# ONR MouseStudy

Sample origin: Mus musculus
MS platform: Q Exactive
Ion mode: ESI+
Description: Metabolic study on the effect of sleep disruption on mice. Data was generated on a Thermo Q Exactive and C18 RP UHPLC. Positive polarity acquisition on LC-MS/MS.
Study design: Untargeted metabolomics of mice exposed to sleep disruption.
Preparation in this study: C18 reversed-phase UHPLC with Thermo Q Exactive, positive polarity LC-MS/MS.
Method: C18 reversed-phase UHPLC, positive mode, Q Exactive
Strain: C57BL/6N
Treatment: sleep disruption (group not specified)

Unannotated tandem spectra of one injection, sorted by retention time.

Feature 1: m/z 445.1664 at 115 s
s >50%: [445.1658]
m 10-50%: [283.1646]
w <10%: [107.0489 / 140.0675 / 205.0468 / 237.1598 / 239.1610 / 267.1198 / 284.1683 / 401.2143]

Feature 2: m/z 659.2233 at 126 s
s >50%: [140.0681 / 205.0470 / 267.1564]
m 10-50%: [175.0366 / 268.1593 / 659.2306]
w <10%: [206.0504 / 385.1242 / 399.1434 / 415.1359]

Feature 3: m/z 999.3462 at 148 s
s >50%: [447.1259]
m 10-50%: [107.0491 / 179.0314 / 185.0420 / 448.1293]
w <10%: [135.0416 / 403.1364 / 575.2095]

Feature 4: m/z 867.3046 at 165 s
s >50%: [445.1450]
m 10-50%: [121.0650 / 205.0476 / 249.1117 / 446.1471 / 461.1797]
w <10%: [137.0602 / 234.0859 / 447.1594 / 459.1631]

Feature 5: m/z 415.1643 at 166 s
s >50%: [245.0695 / 263.0799]
m 10-50%: [147.0440 / 227.0589 / 246.0729 / 415.1626]
w <10%: [107.0490 / 195.0647]

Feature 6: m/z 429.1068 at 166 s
s >50%: [232.0705]
m 10-50%: [123.0440 / 145.0260 / 185.0420 / 233.0741 / 293.0285]
w <10%: [217.0472 / 307.0779]

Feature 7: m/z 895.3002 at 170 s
s >50%: [447.1623 / 471.1259]
m 10-50%: [351.0689 / 448.1660 / 472.1290]
w <10%: [147.0441 / 185.0419 / 309.0701]

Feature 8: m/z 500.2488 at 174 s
s >50%: [177.0546]
m 10-50%: [145.0284 / 339.1079]
w <10%: [137.0598 / 178.0580]

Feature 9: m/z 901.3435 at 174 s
s >50%: [447.1621 / 477.1732]
m 10-50%: [448.1662 / 478.1770]

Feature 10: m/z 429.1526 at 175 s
s >50%: [232.0706 / 429.1567]
m 10-50%: [105.0336 / 233.0744 / 293.0290]
w <10%: [85.0286 / 107.0491 / 141.0181 / 167.0702 / 217.0477]

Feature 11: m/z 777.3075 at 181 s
s >50%: [159.0417 / 175.0367]
m 10-50%: [397.1622 / 777.3069]
w <10%: [137.0598 / 160.0455 / 167.0706 / 176.0396 / 204.0757 / 356.1221]

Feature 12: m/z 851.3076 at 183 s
s >50%: [205.0470]
m 10-50%: [137.0597 / 167.0701 / 175.0366 / 181.0493 / 206.0505 / 441.1497]
w <10%: [232.0706 / 429.1534 / 471.1599]

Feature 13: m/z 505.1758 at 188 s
s >50%: [181.0495 / 279.0858]
m 10-50%: [137.0598 / 165.0547 / 203.0701 / 208.0730 / 225.0758 / 226.0834 / 251.0911 / 280.0889]

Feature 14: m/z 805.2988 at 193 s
s >50%: [175.0366 / 205.0466]
m 10-50%: [137.0595 / 159.0418 / 161.0599 / 167.0699 / 181.0491 / 385.1265 / 399.1417 / 805.2980]

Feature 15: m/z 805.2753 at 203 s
s >50%: [205.0473]
m 10-50%: [167.0706 / 175.0369 / 206.0506]
w <10%: [137.0596 / 175.0753 / 177.0549 / 181.0496 / 191.0701 / 207.0655]

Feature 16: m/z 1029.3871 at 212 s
s >50%: [175.0367]
m 10-50%: [121.0285 / 137.0597 / 167.0702 / 181.0495 / 191.0703 / 205.0471 / 207.0643 / 219.0629 / 399.1425]

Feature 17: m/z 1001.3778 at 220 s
s >50%: [131.0491 / 163.0754 / 167.0703]
m 10-50%: [137.0597 / 151.0390 / 161.0597 / 181.0495 / 191.0704 / 209.0810 / 417.1547]

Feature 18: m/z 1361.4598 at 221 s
s >50%: [105.0335 / 179.0315 / 551.1520]
m 10-50%: [135.0417 / 175.0369 / 241.0841 / 289.0677 / 552.1545]
w <10%: [107.0490 / 137.0594]

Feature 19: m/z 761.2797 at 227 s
s >50%: [137.0596 / 153.0547 / 167.0703 / 181.0494 / 191.0703 / 323.0905 / 355.1176]
m 10-50%: [151.0389 / 177.0546 / 327.1223]

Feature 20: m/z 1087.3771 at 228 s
s >50%: [205.0473]
m 10-50%: [121.0285 / 137.0594 / 167.0703 / 175.0365 / 181.0492 / 207.0648 / 679.2358]
w <10%: [191.0700 / 217.0857]

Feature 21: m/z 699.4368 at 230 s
s >50%: [369.1945]
m 10-50%: [121.0284 / 229.0743 / 269.1053 / 351.1837 / 370.1977 / 387.2053]
w <10%: [137.0599 / 333.1722 / 353.2295]

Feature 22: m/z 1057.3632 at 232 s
s >50%: [175.0369 / 205.0471]
m 10-50%: [137.0599 / 167.0704 / 207.0650]
w <10%: [151.0390 / 177.0542 / 181.0495 / 415.1371 / 679.2344]

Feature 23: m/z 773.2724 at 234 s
s >50%: [167.0702 / 175.0367 / 205.0470]
m 10-50%: [137.0598 / 181.0495 / 191.0705 / 206.0510 / 207.0651]
w <10%: [121.0284 / 161.0600]

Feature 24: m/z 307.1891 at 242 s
s >50%: [193.1221 / 247.1692 / 289.1795 / 307.1876]
m 10-50%: [81.0700 / 95.0855 / 107.0854 / 109.1012 / 123.0803 / 222.1855]

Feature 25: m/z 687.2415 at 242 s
s >50%: [137.0597 / 167.0702 / 191.0703 / 319.0961 / 351.1229]
m 10-50%: [121.0284 / 177.0549 / 320.1016 / 321.1111 / 352.1271]

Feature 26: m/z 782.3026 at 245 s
s >50%: [121.0284 / 191.0702]
m 10-50%: [167.0703 / 181.0495]
w <10%: [122.0317 / 131.0492 / 161.0602 / 192.0737 / 263.0918 / 399.1434]

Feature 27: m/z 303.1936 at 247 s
s >50%: [137.0597 / 303.1926]
w <10%: [81.0701 / 95.0856 / 99.0804 / 107.0855 / 109.1011 / 121.1012 / 133.1010 / 138.0631]

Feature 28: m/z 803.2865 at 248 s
s >50%: [205.0472]
m 10-50%: [167.0705 / 175.0368 / 191.0701 / 393.1306]
w <10%: [137.0597 / 147.0440 / 181.0492 / 206.0504 / 803.2897]

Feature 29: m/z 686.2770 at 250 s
s >50%: [191.0702]
m 10-50%: [121.0286 / 131.0492 / 137.0598 / 151.0755 / 167.0705 / 177.0547 / 181.0495 / 221.0811 / 235.0596]

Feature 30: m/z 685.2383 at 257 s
s >50%: [177.0546 / 335.0911]
m 10-50%: [145.0284 / 167.0701 / 289.0847 / 307.0953 / 336.0951 / 367.1178]
w <10%: [261.0905 / 317.0800]
